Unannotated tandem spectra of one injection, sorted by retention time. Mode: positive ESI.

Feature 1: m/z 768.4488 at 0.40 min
pk 244.1289 33 / pk 488.8011 5 / pk 519.3148 6 / pk 632.8908 8 / pk 633.3914 5 / pk 646.8879 26 / pk 647.3891 19 / pk 647.8905 8 / pk 759.9395 5 / pk 768.4487 100

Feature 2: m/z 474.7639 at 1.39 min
pk 72.0826 8 / pk 84.0815 7 / pk 129.1017 100 / pk 150.0600 18 / pk 157.0966 9 / pk 216.1294 19 / pk 228.1712 9 / pk 297.1915 8 / pk 315.2041 8 / pk 329.1859 9

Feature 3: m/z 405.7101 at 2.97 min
pk 119.0489 10 / pk 129.1013 21 / pk 136.0753 100 / pk 137.0789 9 / pk 147.0443 11 / pk 147.0749 16 / pk 227.1013 9 / pk 239.1487 11 / pk 244.1279 38 / pk 245.1288 8

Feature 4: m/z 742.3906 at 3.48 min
pk 284.1208 43 / pk 369.2089 12 / pk 383.1884 42 / pk 397.2040 37 / pk 468.2764 20 / pk 496.2714 47 / pk 497.2740 13 / pk 595.3391 18 / pk 643.3223 24 / pk 742.3895 100

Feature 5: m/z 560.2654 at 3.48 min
pk 120.0797 13 / pk 141.0999 27 / pk 169.0952 43 / pk 217.1267 9 / pk 245.1103 100 / pk 246.1139 12 / pk 298.1529 6 / pk 316.1630 10 / pk 392.1792 10 / pk 560.2650 13

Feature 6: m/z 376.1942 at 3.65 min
pk 70.0649 19 / pk 84.0432 44 / pk 86.0952 36 / pk 110.0692 100 / pk 120.0787 26 / pk 129.0996 69 / pk 176.1148 28 / pk 197.1246 42 / pk 226.1140 19 / pk 263.1335 49

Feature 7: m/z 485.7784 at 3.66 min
pk 86.0951 55 / pk 175.1154 72 / pk 185.1610 100 / pk 200.1350 23 / pk 213.1556 25 / pk 216.0936 26 / pk 228.1292 28 / pk 244.0877 77 / pk 288.1974 26 / pk 358.1289 43

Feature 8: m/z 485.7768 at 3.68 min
pk 72.0800 34 / pk 86.0950 75 / pk 129.0993 30 / pk 175.1149 81 / pk 185.1604 100 / pk 200.1346 31 / pk 216.0929 36 / pk 228.1293 33 / pk 244.0870 92 / pk 358.1277 47

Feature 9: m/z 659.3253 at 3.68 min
pk 217.1285 20 / pk 245.1080 100 / pk 246.1113 13 / pk 268.1592 11 / pk 387.2304 5 / pk 392.1729 7 / pk 415.2246 5 / pk 489.2237 24 / pk 490.2267 7 / pk 659.3256 5

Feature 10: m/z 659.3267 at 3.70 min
pk 217.1289 22 / pk 245.1085 100 / pk 246.1118 13 / pk 268.1599 11 / pk 387.2314 5 / pk 392.1739 8 / pk 415.2256 4 / pk 489.2246 22 / pk 490.2278 6 / pk 659.3264 4

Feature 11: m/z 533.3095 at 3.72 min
pk 70.0647 21 / pk 84.0787 29 / pk 129.0988 75 / pk 136.0728 22 / pk 159.0878 27 / pk 226.1493 29 / pk 230.1446 20 / pk 256.1403 38 / pk 279.1274 100 / pk 284.1332 59

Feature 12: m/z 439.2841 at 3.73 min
pk 70.0649 10 / pk 86.0950 7 / pk 98.0587 5 / pk 126.0523 9 / pk 183.1454 22 / pk 211.1402 16 / pk 229.1503 100 / pk 230.1529 13 / pk 326.2009 86 / pk 327.2041 16

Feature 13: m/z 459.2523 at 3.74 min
pk 70.0652 13 / pk 126.0529 10 / pk 129.0992 11 / pk 169.1298 31 / pk 197.1245 22 / pk 263.1341 100 / pk 264.1368 21 / pk 348.1834 18 / pk 360.1851 89 / pk 361.1880 22

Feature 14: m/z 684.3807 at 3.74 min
pk 215.1349 13 / pk 230.1089 100 / pk 231.1120 10 / pk 243.1295 87 / pk 244.1322 12 / pk 329.1748 10 / pk 356.2112 51 / pk 357.2156 10 / pk 455.2786 11 / pk 681.3105 18

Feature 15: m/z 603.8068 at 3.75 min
pk 120.0782 13 / pk 130.0467 6 / pk 147.0734 28 / pk 227.0991 8 / pk 230.1348 7 / pk 244.1243 100 / pk 245.1269 15 / pk 309.1736 6 / pk 326.2012 11 / pk 352.1745 7

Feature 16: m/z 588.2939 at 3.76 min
pk 166.0835 29 / pk 169.1307 80 / pk 181.0941 15 / pk 197.1251 68 / pk 209.0883 22 / pk 263.1345 100 / pk 264.1375 16 / pk 326.1657 62 / pk 327.1684 11 / pk 588.2935 25

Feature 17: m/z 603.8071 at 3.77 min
pk 120.0791 11 / pk 147.0738 27 / pk 227.0981 9 / pk 229.1502 10 / pk 230.1348 17 / pk 244.1249 100 / pk 245.1268 15 / pk 309.1747 12 / pk 326.2021 22 / pk 517.2935 8

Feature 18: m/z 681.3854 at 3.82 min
pk 198.0848 4 / pk 225.0951 5 / pk 226.0797 5 / pk 229.1517 28 / pk 243.1058 22 / pk 326.2036 100 / pk 327.2068 19 / pk 338.1778 4 / pk 356.1892 10 / pk 681.3835 4

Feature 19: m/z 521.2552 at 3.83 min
pk 110.0699 49 / pk 120.0794 30 / pk 136.0737 100 / pk 155.0797 40 / pk 217.1310 68 / pk 233.1249 35 / pk 261.1209 28 / pk 270.1162 78 / pk 317.6662 21 / pk 337.2189 30

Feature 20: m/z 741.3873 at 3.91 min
pk 155.0806 10 / pk 230.1113 42 / pk 337.2201 21 / pk 365.2148 21 / pk 484.2879 31 / pk 485.2911 10 / pk 512.2828 36 / pk 513.2852 12 / pk 594.3194 13 / pk 741.3865 100

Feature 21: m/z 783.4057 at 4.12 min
pk 136.0749 22 / pk 147.0756 12 / pk 217.1326 33 / pk 235.1432 26 / pk 244.1278 100 / pk 245.1285 34 / pk 263.1378 19 / pk 530.2791 11 / pk 652.3408 28 / pk 652.8408 24

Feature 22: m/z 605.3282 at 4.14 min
pk 136.0747 100 / pk 155.0806 32 / pk 175.1172 13 / pk 181.0959 38 / pk 183.1480 15 / pk 268.1639 23 / pk 292.1276 19 / pk 351.2004 14 / pk 464.7513 18 / pk 530.3392 17

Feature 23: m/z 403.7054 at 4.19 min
pk 70.0658 15 / pk 120.0799 100 / pk 121.0830 9 / pk 141.1014 15 / pk 169.0957 17 / pk 217.1316 28 / pk 219.1476 50 / pk 245.1128 42 / pk 247.1423 31 / pk 318.1784 9

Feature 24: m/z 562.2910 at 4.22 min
pk 120.0797 30 / pk 129.1012 14 / pk 166.0847 12 / pk 217.1324 14 / pk 226.1533 29 / pk 263.1370 100 / pk 264.1398 16 / pk 326.1696 13 / pk 373.2205 15 / pk 536.2834 25

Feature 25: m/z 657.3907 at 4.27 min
pk 171.1475 6 / pk 197.1262 4 / pk 199.1420 13 / pk 263.1364 34 / pk 264.1394 6 / pk 298.2092 3 / pk 360.1881 100 / pk 361.1914 23 / pk 362.1933 3 / pk 459.2561 5

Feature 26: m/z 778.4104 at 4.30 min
pk 136.0738 88 / pk 169.1317 28 / pk 181.0954 43 / pk 258.1040 22 / pk 292.1259 100 / pk 421.1696 54 / pk 568.3286 25 / pk 568.8312 18 / pk 769.4286 21 / pk 778.4127 46

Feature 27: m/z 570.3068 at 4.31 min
pk 120.0797 10 / pk 169.1320 26 / pk 197.1263 25 / pk 217.1320 18 / pk 245.1266 17 / pk 279.1680 11 / pk 376.2203 33 / pk 473.2719 100 / pk 474.2757 23 / pk 525.2566 13

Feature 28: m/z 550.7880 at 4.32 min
pk 136.0742 31 / pk 155.0802 24 / pk 183.1472 21 / pk 213.0854 16 / pk 217.1317 19 / pk 230.1112 100 / pk 235.1420 20 / pk 252.1325 16 / pk 337.2206 41 / pk 365.2149 23

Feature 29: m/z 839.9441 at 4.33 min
pk 136.0741 24 / pk 147.0747 11 / pk 185.1631 21 / pk 213.1578 29 / pk 217.1315 15 / pk 244.1268 100 / pk 245.1281 21 / pk 652.3383 18 / pk 652.8403 13 / pk 839.9431 18

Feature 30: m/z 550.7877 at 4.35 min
pk 136.0741 30 / pk 155.0797 26 / pk 183.1476 22 / pk 213.0844 15 / pk 217.1310 17 / pk 230.1113 100 / pk 235.1413 18 / pk 245.1257 17 / pk 337.2212 42 / pk 365.2158 24

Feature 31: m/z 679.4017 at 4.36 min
pk 116.0694 10 / pk 120.0794 9 / pk 213.1212 100 / pk 214.1249 14 / pk 217.1314 23 / pk 219.1468 9 / pk 245.1256 29 / pk 247.1418 10 / pk 263.1364 9 / pk 360.1883 23

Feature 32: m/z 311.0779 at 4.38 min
pk 92.0488 18 / pk 108.0432 37 / pk 154.0597 12 / pk 155.0670 9 / pk 156.0097 41 / pk 156.0753 100 / pk 173.0566 8 / pk 218.0204 8 / pk 245.1005 11 / pk 311.0774 19

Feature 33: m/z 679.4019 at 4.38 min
pk 116.0694 8 / pk 120.0796 5 / pk 213.1211 100 / pk 214.1241 12 / pk 217.1311 11 / pk 245.1262 13 / pk 247.1416 5 / pk 308.1936 5 / pk 360.1885 9 / pk 638.3470 6

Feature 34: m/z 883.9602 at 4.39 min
pk 173.1255 17 / pk 201.1211 55 / pk 244.1268 100 / pk 245.1281 17 / pk 300.1895 64 / pk 301.1920 14 / pk 572.3416 12 / pk 652.3364 12 / pk 733.8671 11 / pk 883.9582 18

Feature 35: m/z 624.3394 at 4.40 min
pk 183.1113 2 / pk 201.1215 9 / pk 229.1169 3 / pk 393.9654 2 / pk 455.9832 2 / pk 475.9891 2 / pk 477.9849 4 / pk 540.0013 11 / pk 558.0125 4 / pk 622.0233 100

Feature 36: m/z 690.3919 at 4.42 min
pk 116.0701 6 / pk 129.1010 6 / pk 136.0747 7 / pk 183.1470 8 / pk 211.1420 11 / pk 213.1212 100 / pk 214.1242 17 / pk 217.1175 14 / pk 633.8511 20 / pk 634.3508 14

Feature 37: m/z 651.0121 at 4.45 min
pk 120.0794 100 / pk 141.1007 15 / pk 169.0954 22 / pk 199.1057 16 / pk 217.1313 35 / pk 219.1467 92 / pk 227.0999 36 / pk 245.1255 17 / pk 247.1416 47 / pk 326.1679 20

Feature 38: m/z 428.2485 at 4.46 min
pk 70.0656 23 / pk 169.1311 28 / pk 171.1103 24 / pk 197.1264 45 / pk 199.1056 42 / pk 263.1343 35 / pk 296.1938 25 / pk 298.1731 100 / pk 299.1758 16 / pk 397.2408 71

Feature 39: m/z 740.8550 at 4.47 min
pk 129.1011 15 / pk 217.1310 25 / pk 223.1522 14 / pk 226.1530 25 / pk 233.0930 25 / pk 245.1272 15 / pk 263.1353 100 / pk 264.1374 18 / pk 714.3754 14 / pk 737.8132 13

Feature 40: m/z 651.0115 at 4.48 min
pk 120.0793 100 / pk 129.1008 15 / pk 141.0998 15 / pk 169.0953 19 / pk 217.1312 32 / pk 219.1465 84 / pk 227.0999 36 / pk 245.1252 17 / pk 247.1416 40 / pk 326.1678 21

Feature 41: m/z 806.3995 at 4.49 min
pk 169.0950 24 / pk 227.1000 49 / pk 316.1620 12 / pk 326.1680 40 / pk 491.2452 79 / pk 492.2483 22 / pk 542.2562 11 / pk 638.3129 12 / pk 641.3229 21 / pk 806.4001 100

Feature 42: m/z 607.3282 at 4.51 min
pk 136.0740 17 / pk 155.0796 12 / pk 183.1470 11 / pk 185.1628 15 / pk 213.0848 13 / pk 213.1577 15 / pk 230.1111 100 / pk 231.1137 11 / pk 337.2202 27 / pk 365.2145 20

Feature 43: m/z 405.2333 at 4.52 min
pk 86.0949 12 / pk 120.0794 100 / pk 141.0997 31 / pk 166.0848 17 / pk 169.0949 18 / pk 199.1068 17 / pk 200.1382 13 / pk 217.1311 15 / pk 227.1005 18 / pk 253.1623 25

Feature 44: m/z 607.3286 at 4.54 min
pk 136.0742 18 / pk 155.0802 14 / pk 183.1474 13 / pk 185.1630 18 / pk 213.0846 15 / pk 213.1572 16 / pk 217.1313 13 / pk 230.1111 100 / pk 337.2205 31 / pk 365.2145 18

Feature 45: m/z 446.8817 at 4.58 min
pk 86.0955 23 / pk 136.0741 39 / pk 173.1269 100 / pk 272.1300 17 / pk 391.6822 15 / pk 394.1887 43 / pk 394.6869 19 / pk 441.2093 99 / pk 441.7132 55 / pk 442.2122 21

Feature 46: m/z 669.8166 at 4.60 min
pk 120.0793 5 / pk 217.1316 8 / pk 229.1519 6 / pk 245.1255 12 / pk 279.1664 5 / pk 326.2043 9 / pk 376.2184 19 / pk 473.2713 100 / pk 474.2752 28 / pk 622.0226 6

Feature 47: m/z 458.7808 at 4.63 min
pk 70.0659 14 / pk 110.0702 59 / pk 223.1535 21 / pk 229.1529 81 / pk 230.1554 13 / pk 233.1377 18 / pk 251.1472 19 / pk 347.1798 32 / pk 365.1898 100 / pk 366.1929 23

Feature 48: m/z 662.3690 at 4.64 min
pk 245.1116 100 / pk 246.1145 13 / pk 298.1743 22 / pk 342.1789 15 / pk 397.2427 28 / pk 455.2629 13 / pk 496.3100 26 / pk 497.3135 8 / pk 583.3207 21 / pk 584.3228 8

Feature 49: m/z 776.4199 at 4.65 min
pk 230.1116 24 / pk 245.1117 100 / pk 246.1145 14 / pk 296.1944 16 / pk 331.1580 14 / pk 342.1788 11 / pk 455.2636 14 / pk 583.3214 34 / pk 584.3237 13 / pk 725.4155 22

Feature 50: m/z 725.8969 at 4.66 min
pk 197.1281 11 / pk 230.1120 12 / pk 245.1118 100 / pk 246.1156 14 / pk 296.1938 14 / pk 455.2632 12 / pk 473.2746 20 / pk 583.3222 30 / pk 584.3204 12 / pk 624.3664 18

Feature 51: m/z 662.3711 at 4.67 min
pk 199.1067 8 / pk 245.1123 100 / pk 246.1146 13 / pk 298.1751 24 / pk 342.1800 14 / pk 397.2437 28 / pk 455.2639 13 / pk 496.3128 26 / pk 583.3229 21 / pk 584.3257 8

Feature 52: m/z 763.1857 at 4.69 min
pk 129.1010 25 / pk 136.0747 19 / pk 187.1066 100 / pk 215.1035 12 / pk 226.1187 23 / pk 340.1833 11 / pk 357.2123 43 / pk 709.6621 15 / pk 709.9119 17 / pk 763.1857 24

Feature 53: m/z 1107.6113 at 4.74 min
pk 229.1550 13 / pk 326.2078 100 / pk 327.2109 17 / pk 340.1607 4 / pk 453.2465 4 / pk 778.4460 3 / pk 944.5104 6 / pk 945.0131 6 / pk 945.5142 3 / pk 1107.6122 15

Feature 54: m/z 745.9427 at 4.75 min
pk 183.1497 69 / pk 199.1085 65 / pk 209.0928 55 / pk 211.1448 57 / pk 227.1029 52 / pk 280.1668 72 / pk 326.1719 45 / pk 342.2397 100 / pk 393.2511 43 / pk 745.9428 100

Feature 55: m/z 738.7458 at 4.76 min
pk 136.0754 15 / pk 185.1650 17 / pk 213.1596 15 / pk 217.1327 11 / pk 226.1185 10 / pk 229.1558 53 / pk 230.1567 8 / pk 326.2084 100 / pk 327.2111 19 / pk 340.1631 16

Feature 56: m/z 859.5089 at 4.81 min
pk 169.1348 43 / pk 197.1299 37 / pk 230.1151 51 / pk 258.1103 65 / pk 441.3106 36 / pk 730.9578 48 / pk 731.4590 41 / pk 850.5051 37 / pk 851.0073 38 / pk 859.5099 100

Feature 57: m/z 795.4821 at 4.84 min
pk 199.1096 24 / pk 211.1462 29 / pk 227.1049 25 / pk 231.1724 49 / pk 280.1681 35 / pk 326.1745 31 / pk 393.2530 28 / pk 441.3121 34 / pk 680.3997 25 / pk 795.4827 100

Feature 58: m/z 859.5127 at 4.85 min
pk 169.1349 67 / pk 197.1297 55 / pk 230.1161 84 / pk 231.1717 48 / pk 258.1109 69 / pk 730.9603 61 / pk 731.4622 36 / pk 850.5098 48 / pk 851.0057 39 / pk 859.5109 100

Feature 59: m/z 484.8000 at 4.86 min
pk 70.0670 21 / pk 120.0816 26 / pk 169.1351 21 / pk 197.1311 34 / pk 199.1095 37 / pk 296.2001 34 / pk 298.1793 98 / pk 369.2551 21 / pk 397.2494 100 / pk 398.2530 24

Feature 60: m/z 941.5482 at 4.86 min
pk 136.0772 31 / pk 181.0992 21 / pk 292.1328 64 / pk 421.1769 57 / pk 441.3131 24 / pk 730.3857 18 / pk 730.9625 20 / pk 731.4626 16 / pk 825.9634 17 / pk 941.5478 100

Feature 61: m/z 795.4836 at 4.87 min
pk 183.1507 40 / pk 209.0944 36 / pk 211.1460 39 / pk 227.1057 36 / pk 231.1725 71 / pk 280.1687 55 / pk 326.1749 46 / pk 393.2538 37 / pk 441.3122 43 / pk 795.4835 100

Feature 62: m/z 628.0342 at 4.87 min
pk 86.0980 34 / pk 136.0769 100 / pk 169.1356 31 / pk 181.0993 58 / pk 197.1303 24 / pk 231.1726 38 / pk 258.1107 14 / pk 275.1063 13 / pk 292.1321 76 / pk 421.1768 36

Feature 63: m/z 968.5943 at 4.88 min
pk 298.1797 10 / pk 397.2502 24 / pk 398.2521 5 / pk 473.2821 100 / pk 474.2851 28 / pk 475.2871 5 / pk 496.3189 29 / pk 497.3221 8 / pk 572.3537 6 / pk 968.5941 30

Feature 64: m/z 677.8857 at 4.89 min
pk 150.0605 38 / pk 171.1513 58 / pk 199.1102 28 / pk 199.1469 100 / pk 227.1055 61 / pk 342.1868 35 / pk 455.2732 35 / pk 475.2297 27 / pk 583.3322 70 / pk 584.3346 25

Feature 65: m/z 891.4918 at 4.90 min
pk 227.1057 45 / pk 230.1166 28 / pk 296.2011 29 / pk 326.1760 34 / pk 475.2292 74 / pk 583.3326 64 / pk 626.3601 35 / pk 707.4192 39 / pk 725.4302 100 / pk 726.4336 41

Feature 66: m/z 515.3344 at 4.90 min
pk 110.0729 34 / pk 183.1517 37 / pk 211.1461 17 / pk 223.1575 14 / pk 251.1531 21 / pk 347.1887 26 / pk 365.1985 100 / pk 366.2016 19 / pk 478.2855 56 / pk 479.2872 16

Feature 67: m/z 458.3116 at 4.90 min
pk 70.0675 21 / pk 110.0724 17 / pk 166.0635 23 / pk 183.1514 22 / pk 223.1596 23 / pk 234.1269 17 / pk 251.1537 100 / pk 252.1558 17 / pk 364.2393 64 / pk 376.2035 45

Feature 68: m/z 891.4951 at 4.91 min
pk 227.1063 57 / pk 296.2021 36 / pk 326.1767 39 / pk 331.1672 35 / pk 475.2308 79 / pk 583.3345 77 / pk 626.3632 38 / pk 707.4218 38 / pk 725.4325 100 / pk 726.4352 40

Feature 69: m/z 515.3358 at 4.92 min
pk 86.0991 15 / pk 110.0732 31 / pk 183.1528 37 / pk 211.1475 19 / pk 251.1542 24 / pk 347.1894 28 / pk 365.1998 100 / pk 366.2022 17 / pk 478.2847 53 / pk 479.2865 15

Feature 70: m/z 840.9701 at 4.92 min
pk 227.1068 81 / pk 296.2024 41 / pk 326.1767 49 / pk 475.2306 100 / pk 525.3129 38 / pk 583.3340 80 / pk 584.3350 31 / pk 606.3729 36 / pk 624.3826 79 / pk 625.3859 30

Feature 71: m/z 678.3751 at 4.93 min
pk 120.0830 20 / pk 166.0901 20 / pk 199.1106 43 / pk 227.1068 100 / pk 265.1589 24 / pk 326.1763 33 / pk 491.2588 26 / pk 550.3276 20 / pk 621.3591 57 / pk 622.3625 25

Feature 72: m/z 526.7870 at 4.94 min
pk 120.0830 100 / pk 166.0895 36 / pk 169.1006 19 / pk 199.1117 21 / pk 217.1379 44 / pk 219.1532 38 / pk 227.1069 50 / pk 245.1331 37 / pk 247.1484 27 / pk 471.2334 15

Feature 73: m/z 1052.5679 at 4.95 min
pk 227.1069 26 / pk 326.1781 34 / pk 491.2605 100 / pk 492.2637 28 / pk 562.3134 19 / pk 570.3033 19 / pk 735.3863 88 / pk 736.3893 40 / pk 806.4248 25 / pk 1052.5675 71

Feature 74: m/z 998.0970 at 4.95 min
pk 245.1181 80 / pk 249.1654 22 / pk 258.1133 30 / pk 277.1592 18 / pk 405.2215 46 / pk 441.3167 25 / pk 534.2672 46 / pk 583.3362 28 / pk 827.4474 23 / pk 998.0952 100

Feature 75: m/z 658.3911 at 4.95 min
pk 120.0832 11 / pk 217.1380 11 / pk 245.1185 100 / pk 246.1222 12 / pk 342.1877 24 / pk 427.2790 11 / pk 455.2736 24 / pk 472.3008 12 / pk 583.3356 35 / pk 584.3390 13

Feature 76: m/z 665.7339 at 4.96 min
pk 70.0679 47 / pk 86.0987 68 / pk 136.0782 80 / pk 183.1527 69 / pk 211.1488 89 / pk 231.1752 61 / pk 245.1195 100 / pk 249.1647 52 / pk 342.2455 64 / pk 622.0436 53

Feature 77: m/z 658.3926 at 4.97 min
pk 120.0838 12 / pk 211.1495 12 / pk 217.1387 12 / pk 245.1192 100 / pk 246.1225 12 / pk 342.1891 25 / pk 455.2761 24 / pk 472.3031 12 / pk 583.3370 36 / pk 584.3390 13

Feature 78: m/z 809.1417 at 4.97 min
pk 197.1325 11 / pk 245.1185 100 / pk 246.1228 12 / pk 342.1888 17 / pk 453.2561 16 / pk 455.2749 19 / pk 566.3430 35 / pk 583.3379 43 / pk 584.3411 13 / pk 638.3659 11

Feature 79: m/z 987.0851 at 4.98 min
pk 245.1187 100 / pk 246.1215 11 / pk 342.1895 9 / pk 355.1706 7 / pk 455.2748 11 / pk 583.3370 40 / pk 584.3415 14 / pk 751.4533 8 / pk 827.4488 30 / pk 828.4513 14

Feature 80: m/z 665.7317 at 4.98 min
pk 86.0988 57 / pk 136.0786 74 / pk 183.1534 63 / pk 199.1485 66 / pk 211.1478 58 / pk 227.1081 79 / pk 245.1208 100 / pk 455.2748 52 / pk 583.3379 86 / pk 622.0424 60

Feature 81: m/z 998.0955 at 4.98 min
pk 211.1485 10 / pk 245.1187 100 / pk 246.1222 12 / pk 455.2766 11 / pk 583.3372 37 / pk 584.3400 14 / pk 827.4497 30 / pk 828.4507 16 / pk 941.0301 9 / pk 941.5325 11

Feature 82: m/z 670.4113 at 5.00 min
pk 86.0993 74 / pk 136.0784 100 / pk 171.1532 62 / pk 183.1536 86 / pk 199.1487 96 / pk 199.1853 80 / pk 211.1494 64 / pk 227.1092 75 / pk 227.1804 69 / pk 583.3366 74

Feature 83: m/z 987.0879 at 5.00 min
pk 136.0795 12 / pk 245.1197 100 / pk 246.1225 13 / pk 455.2780 14 / pk 583.3390 45 / pk 584.3410 16 / pk 681.9260 13 / pk 827.4505 31 / pk 828.4550 15 / pk 974.5633 12

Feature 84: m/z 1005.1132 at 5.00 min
pk 136.0787 49 / pk 227.1810 46 / pk 258.1157 30 / pk 292.1369 48 / pk 342.2474 50 / pk 421.1828 45 / pk 518.3109 28 / pk 647.3564 64 / pk 681.4353 29 / pk 1005.1111 100

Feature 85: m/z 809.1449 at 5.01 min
pk 120.0826 14 / pk 197.1326 14 / pk 245.1195 100 / pk 246.1230 16 / pk 342.1882 21 / pk 453.2599 23 / pk 455.2757 25 / pk 566.3448 35 / pk 583.3396 51 / pk 584.3411 13

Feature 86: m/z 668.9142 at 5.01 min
pk 70.0674 45 / pk 86.0986 47 / pk 136.0786 58 / pk 183.1529 61 / pk 199.1477 38 / pk 211.1494 47 / pk 227.1088 44 / pk 583.3402 35 / pk 622.0466 100 / pk 633.3484 52

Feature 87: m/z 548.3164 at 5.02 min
pk 86.0995 59 / pk 120.0840 40 / pk 136.0802 100 / pk 165.0605 71 / pk 182.0864 87 / pk 339.2124 78 / pk 342.1953 36 / pk 410.2531 68 / pk 470.2559 40 / pk 541.3006 53

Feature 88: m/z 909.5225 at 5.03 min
pk 136.0799 12 / pk 217.1405 11 / pk 245.1208 100 / pk 246.1237 11 / pk 342.1915 12 / pk 455.2798 17 / pk 583.3417 38 / pk 584.3427 12 / pk 638.3712 12 / pk 827.4548 15

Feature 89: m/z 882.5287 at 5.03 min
pk 120.0836 41 / pk 169.1372 37 / pk 227.1103 62 / pk 231.1772 41 / pk 296.2058 55 / pk 326.1792 51 / pk 457.2794 74 / pk 583.3441 79 / pk 725.4426 100 / pk 726.4466 42

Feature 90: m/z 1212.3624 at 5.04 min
pk 245.1209 100 / pk 246.1242 11 / pk 342.1916 7 / pk 455.2789 11 / pk 583.3416 45 / pk 584.3460 15 / pk 638.3715 6 / pk 827.4554 22 / pk 828.4604 10 / pk 1032.6418 7

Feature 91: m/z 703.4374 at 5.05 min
pk 86.0995 70 / pk 136.0794 100 / pk 181.1029 34 / pk 199.1864 83 / pk 227.1822 89 / pk 231.1768 87 / pk 258.1156 33 / pk 292.1379 82 / pk 421.1844 52 / pk 647.3599 57

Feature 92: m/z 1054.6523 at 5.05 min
pk 136.0794 16 / pk 227.1817 23 / pk 292.1375 25 / pk 421.1843 25 / pk 441.3207 24 / pk 518.3132 18 / pk 647.3595 49 / pk 648.3624 17 / pk 939.5671 13 / pk 1054.6520 100

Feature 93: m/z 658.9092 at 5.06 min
pk 183.1542 27 / pk 188.0753 71 / pk 205.1022 61 / pk 211.1513 55 / pk 251.1566 100 / pk 292.1376 73 / pk 364.2456 81 / pk 365.2476 25 / pk 376.2094 27 / pk 574.3905 55

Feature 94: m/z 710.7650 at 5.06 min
pk 86.0995 76 / pk 136.0798 100 / pk 199.1867 99 / pk 211.1487 44 / pk 227.1828 69 / pk 231.1772 68 / pk 292.1384 92 / pk 365.2044 67 / pk 393.2480 43 / pk 478.2936 58

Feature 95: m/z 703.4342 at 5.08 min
pk 86.0990 88 / pk 136.0787 100 / pk 181.1016 38 / pk 199.1855 84 / pk 227.1810 90 / pk 231.1753 87 / pk 258.1145 37 / pk 292.1358 81 / pk 421.1829 47 / pk 647.3558 52

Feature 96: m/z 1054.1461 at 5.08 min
pk 485.2516 73 / pk 647.3569 63 / pk 682.3674 81 / pk 682.8676 64 / pk 747.8891 86 / pk 748.3901 73 / pk 821.4255 77 / pk 821.9269 70 / pk 969.4980 67 / pk 1054.1434 100

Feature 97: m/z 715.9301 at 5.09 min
pk 110.0744 29 / pk 188.0755 55 / pk 205.1016 68 / pk 211.1483 32 / pk 292.1357 71 / pk 365.2016 100 / pk 393.2465 54 / pk 478.2890 85 / pk 688.4304 63 / pk 689.4332 27

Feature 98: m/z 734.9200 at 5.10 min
pk 120.0830 15 / pk 166.0896 19 / pk 199.1121 33 / pk 227.1079 100 / pk 253.1723 14 / pk 265.1606 24 / pk 326.1790 46 / pk 416.2568 18 / pk 491.2627 43 / pk 663.4158 22

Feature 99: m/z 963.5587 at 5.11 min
pk 136.0786 70 / pk 169.1373 57 / pk 197.1330 52 / pk 231.1752 85 / pk 245.1193 100 / pk 299.2144 49 / pk 583.3380 41 / pk 798.4418 41 / pk 928.5209 56 / pk 929.0224 54

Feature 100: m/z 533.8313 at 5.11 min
pk 159.0952 28 / pk 183.1528 67 / pk 188.0752 100 / pk 189.0796 14 / pk 205.1023 50 / pk 211.1487 79 / pk 292.1391 28 / pk 324.2351 39 / pk 421.2899 25 / pk 506.3828 12

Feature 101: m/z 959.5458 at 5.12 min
pk 136.0779 54 / pk 169.1379 40 / pk 197.1335 41 / pk 231.1753 62 / pk 245.1191 100 / pk 441.3175 41 / pk 583.3388 38 / pk 872.4760 34 / pk 928.5215 47 / pk 929.0227 45

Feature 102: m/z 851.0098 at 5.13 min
pk 169.1371 62 / pk 183.1536 28 / pk 211.1484 34 / pk 231.1757 54 / pk 338.1433 57 / pk 409.2176 62 / pk 437.2136 100 / pk 438.2171 27 / pk 441.3163 45 / pk 550.3001 39

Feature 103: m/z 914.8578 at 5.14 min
pk 227.1074 64 / pk 326.1784 46 / pk 340.1691 33 / pk 453.2567 48 / pk 475.2328 100 / pk 583.3370 91 / pk 584.3394 34 / pk 638.3652 33 / pk 653.3771 84 / pk 654.3798 31

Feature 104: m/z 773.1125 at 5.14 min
pk 199.1123 34 / pk 200.1429 91 / pk 227.1071 79 / pk 326.1794 34 / pk 342.1895 40 / pk 455.2744 50 / pk 475.2354 48 / pk 583.3384 100 / pk 584.3399 37 / pk 638.3665 50

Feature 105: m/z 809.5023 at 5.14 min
pk 217.1385 4 / pk 245.1349 6 / pk 279.1772 5 / pk 342.1888 7 / pk 376.2319 17 / pk 473.2867 100 / pk 474.2903 34 / pk 475.2931 5 / pk 638.3663 5 / pk 751.4534 7

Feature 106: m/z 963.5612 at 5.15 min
pk 227.1072 66 / pk 235.1488 26 / pk 249.1320 27 / pk 326.1779 45 / pk 342.1879 32 / pk 455.2756 38 / pk 475.2330 85 / pk 583.3375 100 / pk 584.3398 31 / pk 638.3662 41

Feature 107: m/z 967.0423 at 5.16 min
pk 227.1074 67 / pk 235.1487 29 / pk 296.2028 27 / pk 326.1778 47 / pk 342.1886 31 / pk 455.2745 37 / pk 475.2324 91 / pk 583.3365 100 / pk 584.3401 33 / pk 638.3648 40

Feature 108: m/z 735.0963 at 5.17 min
pk 150.0609 39 / pk 199.1118 27 / pk 227.1070 56 / pk 249.1321 32 / pk 326.1794 25 / pk 342.1888 39 / pk 455.2744 39 / pk 475.2315 33 / pk 583.3372 100 / pk 584.3407 35

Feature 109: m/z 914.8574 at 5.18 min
pk 227.1076 71 / pk 326.1791 48 / pk 340.1693 38 / pk 453.2553 49 / pk 455.2753 31 / pk 475.2326 100 / pk 583.3361 87 / pk 584.3407 29 / pk 638.3653 30 / pk 653.3768 72

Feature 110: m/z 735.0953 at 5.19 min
pk 150.0606 36 / pk 199.1108 26 / pk 227.1067 60 / pk 249.1320 29 / pk 326.1774 24 / pk 342.1881 38 / pk 455.2737 38 / pk 475.2316 30 / pk 583.3347 100 / pk 584.3382 36

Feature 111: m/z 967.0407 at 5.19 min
pk 227.1063 73 / pk 235.1486 30 / pk 249.1310 31 / pk 326.1777 50 / pk 342.1874 29 / pk 455.2737 40 / pk 475.2312 92 / pk 583.3356 100 / pk 584.3373 34 / pk 638.3635 44

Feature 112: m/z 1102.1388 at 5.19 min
pk 227.1067 34 / pk 326.1771 34 / pk 475.2314 100 / pk 476.2342 23 / pk 583.3349 40 / pk 584.3374 12 / pk 751.4490 12 / pk 1046.6451 12 / pk 1057.5597 40 / pk 1058.5623 21

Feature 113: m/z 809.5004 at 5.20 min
pk 245.1327 6 / pk 279.1753 5 / pk 342.1879 6 / pk 376.2300 16 / pk 473.2849 100 / pk 474.2876 31 / pk 475.2906 6 / pk 572.3552 4 / pk 638.3640 5 / pk 751.4478 7

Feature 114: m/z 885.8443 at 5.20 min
pk 227.1060 66 / pk 326.1781 45 / pk 342.1884 28 / pk 455.2731 37 / pk 475.2307 70 / pk 566.3397 85 / pk 567.3430 27 / pk 583.3348 100 / pk 584.3377 37 / pk 602.3539 31

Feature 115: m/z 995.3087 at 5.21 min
pk 213.1628 30 / pk 227.1064 66 / pk 326.1764 47 / pk 455.2724 33 / pk 475.2302 95 / pk 583.3334 100 / pk 584.3367 37 / pk 638.3619 42 / pk 944.5244 28 / pk 945.0264 31

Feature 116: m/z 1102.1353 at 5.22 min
pk 227.1063 32 / pk 326.1759 32 / pk 455.2734 11 / pk 475.2298 100 / pk 476.2329 24 / pk 583.3337 40 / pk 584.3365 14 / pk 751.4484 11 / pk 1057.5570 38 / pk 1058.5601 21

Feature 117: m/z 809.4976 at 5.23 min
pk 201.1266 7 / pk 217.1366 10 / pk 245.1322 9 / pk 342.1872 10 / pk 376.2293 17 / pk 473.2834 100 / pk 474.2867 33 / pk 475.2882 6 / pk 638.3629 7 / pk 751.4496 7

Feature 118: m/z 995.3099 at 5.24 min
pk 213.1636 31 / pk 227.1062 67 / pk 296.2018 27 / pk 326.1761 51 / pk 342.1872 32 / pk 455.2722 39 / pk 475.2303 98 / pk 583.3337 100 / pk 584.3366 30 / pk 638.3625 43

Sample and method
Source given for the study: food metagenome
Acquired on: maXis
Study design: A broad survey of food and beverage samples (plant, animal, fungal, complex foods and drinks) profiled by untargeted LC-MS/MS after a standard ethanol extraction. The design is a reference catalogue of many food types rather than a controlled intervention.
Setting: solid material, frozen
Method: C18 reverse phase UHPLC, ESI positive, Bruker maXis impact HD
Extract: ethanol-water (19:1)
Material: Cheese_cow_semi_hard_or_soft
Study: GFOP - Food - Beverage - Data set 1
Keywords: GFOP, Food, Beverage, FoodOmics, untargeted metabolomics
